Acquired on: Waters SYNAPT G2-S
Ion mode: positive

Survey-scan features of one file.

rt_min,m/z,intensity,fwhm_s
9.78,150.092,3.0e2,96
9.78,404.824,2.9e2,52
9.78,350.268,2.8e2,56
9.78,388.395,2.8e2,43
9.78,498.904,2.7e2,40
9.78,676.772,1.8e2,48
9.83,199.181,1.1e3,120
9.83,213.146,9.2e2,48
9.83,243.120,8.0e2,247
9.83,236.167,7.8e2,132
9.83,250.178,7.2e2,28
9.83,427.303,3.7e2,45
9.83,624.756,2.2e2,36
9.91,228.231,4.2e2,20
9.91,193.133,4.1e2,104
9.91,284.815,3.8e2,76
9.91,317.136,3.0e2,64
9.91,178.098,2.8e2,51
9.91,168.114,2.8e2,20
9.91,192.138,2.8e2,43
9.97,261.131,9.8e2,203
9.97,261.109,9.8e2,97
9.97,239.089,6.0e2,36
9.97,185.114,5.7e2,33
9.97,182.058,5.0e2,71
9.97,121.040,4.8e2,23
9.97,431.392,3.8e2,89
9.97,157.084,3.4e2,56
9.97,357.150,2.9e2,36
9.97,153.114,2.9e2,67
9.97,291.157,2.9e2,48
9.97,185.888,2.9e2,40
9.97,218.836,2.5e2,44
9.97,263.160,2.5e2,33
9.97,165.138,2.1e2,31
9.97,250.868,2.1e2,33
9.97,132.103,2.0e2,36
9.97,231.252,1.7e2,36
9.97,218.158,1.5e2,24
10.03,174.128,1.1e3,223
10.03,385.234,9.0e2,20
10.03,162.103,7.9e2,92
10.03,176.118,7.0e2,104
10.03,233.078,6.6e2,198
10.03,441.296,6.3e2,49
10.03,405.170,5.5e2,100
10.03,180.112,4.5e2,72
10.03,293.173,4.3e2,67
10.03,195.123,4.1e2,131
10.03,333.149,3.8e2,16
10.03,136.049,3.6e2,115
10.03,373.219,3.3e2,152
10.03,251.126,3.0e2,79
10.03,360.362,3.0e2,92
10.03,130.159,2.8e2,39
10.03,192.113,2.8e2,147
10.03,399.246,2.7e2,48
10.03,261.145,2.5e2,20
10.03,221.139,2.0e2,51
10.03,269.135,2.0e2,28
10.03,279.156,2.0e2,24
10.03,400.218,1.7e2,72
10.11,216.130,4.1e2,36
10.11,329.192,2.9e2,24
10.11,452.830,2.8e2,52
10.11,227.123,2.8e2,33
10.11,792.765,2.5e2,43
10.11,299.107,2.3e2,44
10.11,750.776,2.3e2,52
10.11,259.093,2.0e2,44
10.11,133.076,2.0e2,21
10.11,152.083,1.9e2,20
10.11,708.808,1.8e2,28
10.11,488.869,1.8e2,49
10.16,284.293,5.5e2,24
10.16,540.798,3.6e2,52
10.16,181.096,3.4e2,77
10.16,218.920,2.6e2,72
10.16,551.625,2.6e2,28
10.24,495.338,1.3e3,24
10.24,207.111,7.3e2,140
10.24,151.123,4.9e2,92
10.24,177.115,4.5e2,39
10.24,611.182,3.2e2,60
10.24,283.222,3.2e2,39
10.24,201.113,3.1e2,33
10.24,292.072,2.9e2,106
10.24,802.798,2.8e2,48
10.24,166.122,2.7e2,31
10.24,299.182,2.6e2,36
10.24,192.176,2.0e2,36
10.24,354.891,1.8e2,24
10.30,125.091,9.7e2,33
10.30,137.071,3.1e2,159
10.30,161.108,2.9e2,59
10.30,368.423,2.8e2,48
10.30,352.811,2.7e2,48
10.30,257.099,2.3e2,36
10.38,215.089,6.7e2,112
10.38,308.206,3.2e2,36
10.38,533.219,2.4e2,83
10.38,122.072,2.1e2,24
10.38,332.213,1.6e2,33
10.43,367.153,4.5e2,24
10.43,255.120,4.3e2,131
10.43,148.112,3.7e2,28
10.43,199.094,2.7e2,48
10.43,740.749,2.2e2,39
10.43,260.897,2.0e2,39
10.43,388.852,2.0e2,24
10.43,706.129,1.8e2,28
10.43,692.834,1.6e2,43
10.49,230.143,1.2e3,83
10.49,139.087,5.3e2,48
10.49,718.834,4.6e2,48
10.49,241.177,3.6e2,23
10.49,245.133,3.5e2,33
10.49,127.087,2.6e2,175
10.49,175.123,2.1e2,31
10.49,179.129,2.0e2,48
10.49,834.739,1.5e2,39
10.49,588.806,1.5e2,44
10.57,273.094,1.3e3,243
10.57,110.072,8.2e2,75
10.57,318.123,3.9e2,107
10.57,149.108,3.8e2,120
10.57,435.167,2.8e2,48
10.57,472.810,2.0e2,39
10.57,173.108,1.7e2,43
10.63,485.381,1.1e3,16
10.63,230.248,9.0e2,235
10.63,245.099,8.9e2,247
10.63,650.847,5.2e2,100
10.63,333.094,5.1e2,194
10.63,350.254,3.9e2,140
10.63,151.097,3.8e2,116
10.63,326.888,3.1e2,71
10.63,190.097,2.9e2,191
10.63,831.681,2.8e2,60
10.63,128.955,2.7e2,56
10.63,190.109,2.5e2,88
10.63,180.102,2.3e2,72
10.63,149.071,2.2e2,48
10.63,163.087,2.2e2,64
10.63,261.074,2.2e2,36
10.63,110.060,1.7e2,44
10.71,332.331,8.8e2,195
10.71,277.104,3.7e2,59
10.71,104.071,3.7e2,117
10.71,610.180,3.6e2,136
10.71,191.129,3.5e2,64
10.71,174.103,3.4e2,67
10.71,682.796,2.8e2,76
10.71,272.152,2.7e2,28
10.71,133.075,2.5e2,20
10.71,624.846,2.4e2,51
10.71,258.139,2.2e2,31
10.71,817.666,2.1e2,59
10.71,289.069,2.0e2,64
10.71,205.145,1.8e2,60
10.76,553.380,1.2e3,16
10.76,271.151,8.5e2,108
10.76,598.833,5.9e2,60
10.76,164.119,5.0e2,251
10.76,139.123,4.0e2,194
10.76,333.152,3.7e2,56
10.76,165.048,3.2e2,100
10.76,167.085,2.5e2,36
10.76,152.107,2.4e2,106
10.76,217.133,2.3e2,44
10.76,184.109,2.2e2,28
10.76,612.179,2.0e2,28
10.76,838.832,1.6e2,36
10.84,179.064,1.2e3,179
10.84,734.810,5.0e2,79
10.84,203.130,2.7e2,79
10.84,179.118,2.6e2,39
10.84,380.899,2.2e2,39
10.84,640.810,1.5e2,28
10.90,373.121,7.5e2,32
10.90,582.857,4.9e2,20
10.90,358.150,4.7e2,36
10.90,287.146,4.0e2,52
10.90,449.198,3.7e2,87
10.90,166.135,2.4e2,64
10.90,385.290,2.2e2,32
10.90,509.321,2.1e2,36
10.90,178.160,1.7e2,23
10.95,357.147,1.1e3,41
10.95,135.092,3.4e2,128
10.95,708.810,3.1e2,28
10.95,488.873,2.7e2,67
11.03,582.400,1.1e3,16
11.03,315.177,7.9e2,190
11.03,786.821,2.6e2,172
11.03,557.093,2.3e2,52
11.03,126.067,1.9e2,21
11.09,147.091,3.2e2,52
11.09,445.165,2.2e2,39
11.09,231.085,2.0e2,56
11.17,347.130,3.1e2,80
11.17,802.803,3.1e2,52
11.17,353.077,2.2e2,31
11.17,171.062,1.9e2,67
11.17,463.869,1.5e2,28
11.23,158.097,9.4e2,239
11.23,530.847,4.6e2,139
11.23,355.150,4.4e2,20
11.23,702.860,3.6e2,96
11.23,313.163,3.3e2,43
11.23,377.210,2.9e2,123
11.23,164.106,2.7e2,167
11.23,156.080,2.5e2,131
11.23,262.178,2.1e2,72
11.23,838.832,2.1e2,36
11.23,572.828,2.0e2,23
11.30,611.420,1.1e3,15
11.30,609.442,7.1e2,12
11.30,177.113,5.5e2,167
11.30,761.563,3.4e2,60
11.30,166.109,3.3e2,126
11.30,190.134,2.7e2,59
11.30,329.155,2.3e2,83
11.30,260.899,2.2e2,47
11.36,257.136,1.2e3,243
11.36,462.858,7.4e2,32
11.36,218.108,6.5e2,88
11.36,666.821,5.2e2,44
11.36,274.098,2.8e2,31
11.36,577.245,2.7e2,32
11.36,161.107,2.6e2,114
11.36,329.231,2.5e2,56
11.36,448.885,2.2e2,28
11.36,180.066,2.0e2,15
11.36,684.206,1.8e2,23
11.36,551.631,1.7e2,47
11.42,375.214,1.3e3,242
11.42,514.872,6.2e2,96
11.42,136.087,4.8e2,64
11.42,469.383,4.6e2,20
11.42,305.157,4.3e2,68
11.42,221.163,2.6e2,41
11.42,141.068,2.6e2,31
11.42,123.941,2.3e2,24
11.42,327.252,1.9e2,31
11.42,457.347,1.9e2,39
11.42,173.108,1.8e2,31
11.50,405.173,4.7e2,36
11.50,245.137,4.3e2,51
11.50,421.146,4.0e2,167
11.50,229.105,3.2e2,150
11.50,151.124,2.6e2,32
11.50,385.294,2.5e2,88
11.50,175.099,2.1e2,47
11.50,150.091,2.0e2,36
11.50,810.741,1.6e2,52
11.55,150.102,8.4e2,47
11.55,109.076,8.1e2,231
11.55,290.075,4.7e2,96
11.55,135.003,4.3e2,52
11.55,349.182,2.9e2,28
11.55,218.921,2.7e2,24
11.55,232.169,2.1e2,36
11.55,285.128,2.0e2,20
11.55,251.046,1.5e2,32
11.63,640.443,6.2e2,24
11.63,566.884,5.4e2,43
11.63,614.808,3.3e2,115
11.63,362.150,2.7e2,64
11.63,634.873,2.7e2,155
11.63,329.192,2.5e2,91
11.63,360.363,2.4e2,36
11.63,128.954,1.8e2,32
11.69,152.118,6.1e2,163
11.69,478.834,4.2e2,111
11.69,274.167,3.6e2,35
11.69,178.134,3.3e2,234
11.69,167.079,3.1e2,123
11.69,249.048,2.8e2,143
11.69,252.878,2.2e2,28
11.69,302.078,2.1e2,91
11.69,766.763,1.4e2,31
11.77,708.806,2.7e2,52
11.77,157.085,2.6e2,75
11.77,175.123,2.5e2,28
11.77,776.794,2.4e2,64
11.77,181.134,2.2e2,36
11.77,159.099,2.1e2,31
11.77,116.053,2.1e2,39
11.77,350.258,1.7e2,32
11.77,399.308,1.6e2,39
11.82,108.081,5.4e2,91
11.82,247.164,4.6e2,28
11.82,255.120,4.4e2,44
11.82,216.130,3.7e2,83
11.82,802.792,3.1e2,83
11.82,650.855,2.9e2,31
11.82,259.151,2.8e2,52
11.82,241.177,2.7e2,95
11.82,240.004,2.6e2,31
11.82,724.780,2.5e2,47
11.82,370.871,2.4e2,80
11.82,177.138,2.3e2,36
11.82,122.072,2.1e2,43
11.82,369.298,1.9e2,23
11.82,356.191,1.8e2,28
11.82,658.794,1.6e2,44
11.82,479.851,1.6e2,43
11.82,168.081,1.3e2,24
11.88,122.097,1.3e3,239
11.88,138.103,9.3e2,234
11.88,429.238,5.6e2,51
11.88,337.101,4.4e2,36
11.88,343.171,3.4e2,32
11.88,124.923,2.6e2,111
11.88,162.113,2.5e2,28
11.88,190.108,2.2e2,36
11.96,301.161,7.3e2,239
11.96,136.112,6.4e2,223
11.96,368.425,4.0e2,52
11.96,168.113,3.6e2,88
11.96,350.266,2.2e2,36
11.96,249.046,2.1e2,39
11.96,231.134,1.8e2,28
11.96,642.817,1.7e2,20
11.96,143.959,1.7e2,55
11.96,302.082,1.5e2,49
12.02,632.111,1.2e3,20
12.02,315.179,6.7e2,100
12.02,152.119,6.1e2,80
12.02,377.120,4.4e2,231
12.02,274.171,4.1e2,47
12.02,194.129,3.8e2,24
12.02,153.113,3.6e2,114
12.02,104.071,2.6e2,103
12.02,284.330,2.5e2,111
12.02,273.130,2.4e2,47
12.02,179.118,2.4e2,83
12.02,329.227,2.1e2,31
12.02,251.126,2.0e2,55
12.02,834.750,2.0e2,64
12.02,172.153,1.6e2,44
12.09,162.103,6.4e2,126
12.09,550.629,3.9e2,90
12.09,180.103,3.1e2,83
12.09,150.129,2.6e2,31
12.09,549.194,1.3e2,36
12.15,611.176,5.4e2,28
12.15,301.141,4.2e2,114
12.15,377.117,2.7e2,31
12.15,161.019,1.5e2,28
12.15,325.271,1.5e2,31
12.23,467.201,9.6e2,20
12.23,708.131,5.7e2,12
12.23,305.155,4.1e2,36
12.23,399.178,3.5e2,15
12.23,245.116,2.5e2,31
12.23,136.049,2.5e2,55
12.23,141.984,2.4e2,39
12.23,520.814,2.4e2,44
12.23,415.152,2.2e2,23
12.23,333.336,2.0e2,23
12.23,153.066,1.9e2,23
12.23,159.093,1.7e2,28
12.23,257.100,1.7e2,20
12.29,483.177,6.8e2,24
12.29,258.279,4.5e2,83
12.29,287.147,3.3e2,64
12.29,182.058,3.2e2,67
12.29,277.104,2.8e2,44
12.29,202.134,2.7e2,59
12.29,313.162,2.7e2,39
12.29,691.499,1.9e2,24
12.34,614.811,3.2e2,15
12.34,195.121,2.8e2,39
12.34,355.289,2.8e2,35
12.34,359.203,2.7e2,147
12.34,342.862,2.2e2,36
12.34,582.851,1.3e2,39
12.42,204.124,5.1e2,36
12.42,245.136,4.8e2,35
12.42,167.118,3.6e2,163
12.42,164.108,2.3e2,55
12.42,401.141,1.9e2,41
12.48,125.108,1.2e3,226
12.48,134.097,3.3e2,131
12.48,250.867,2.8e2,143
12.48,336.838,2.6e2,60
12.48,244.123,2.6e2,44
12.48,190.135,2.3e2,52
12.48,445.168,2.2e2,20
12.48,180.080,2.0e2,28
12.48,557.093,1.7e2,36
12.48,369.297,1.6e2,32
12.48,533.218,1.4e2,49
12.56,360.244,6.5e2,108
12.56,286.951,2.3e2,163
12.56,181.096,2.3e2,59
12.61,123.092,1.2e3,243
12.61,362.928,7.6e2,23
